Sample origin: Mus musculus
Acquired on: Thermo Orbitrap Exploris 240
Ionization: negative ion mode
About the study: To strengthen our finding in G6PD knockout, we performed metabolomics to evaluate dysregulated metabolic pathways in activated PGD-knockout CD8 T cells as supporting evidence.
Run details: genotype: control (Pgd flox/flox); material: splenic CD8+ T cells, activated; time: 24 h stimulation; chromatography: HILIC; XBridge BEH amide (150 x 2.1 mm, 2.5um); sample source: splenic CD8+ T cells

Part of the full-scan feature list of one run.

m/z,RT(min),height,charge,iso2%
339.926,2.29,2.8e5,-,-
249.186,2.29,2.7e5,-,-
721.290,2.29,2.1e5,-,-
300.200,2.29,2.1e5,-,-
222.874,2.29,1.7e5,-,-
110.976,2.29,1.4e5,-,-
183.037,2.29,1.3e5,-,-
231.943,2.29,1.3e5,-,-
693.259,2.29,1.3e5,-,-
167.932,2.29,1.1e5,-,-
166.016,2.29,9.3e4,-,-
115.921,2.29,8.6e4,-,-
130.944,2.29,6.1e4,-,-
700.325,2.30,7.1e5,1,-
256.244,2.30,5.6e5,-,-
171.103,2.30,5.4e5,-,-
525.489,2.30,5.2e5,-,-
753.280,2.30,4.8e5,1,-
286.184,2.30,4.7e5,-,-
735.269,2.30,4.1e5,-,-
409.089,2.30,4.1e5,-,-
886.504,2.30,3.9e5,-,-
737.285,2.30,3.6e5,-,-
351.032,2.30,3.5e5,-,-
461.293,2.30,3.4e5,-,-
315.254,2.30,2.9e5,-,-
969.226,2.30,2.8e5,1,-
732.295,2.30,2.4e5,1,-
259.246,2.30,2.4e5,-,-
187.098,2.30,2.4e5,-,-
968.225,2.30,2.3e5,-,-
375.256,2.30,2.2e5,-,-
896.544,2.30,2.2e5,1,-
239.201,2.30,2.2e5,-,-
282.281,2.30,2.0e5,-,-
317.251,2.30,2.0e5,-,-
341.268,2.30,1.8e5,-,-
698.288,2.30,1.6e5,-,-
203.087,2.30,1.5e5,-,-
717.279,2.30,1.5e5,-,-
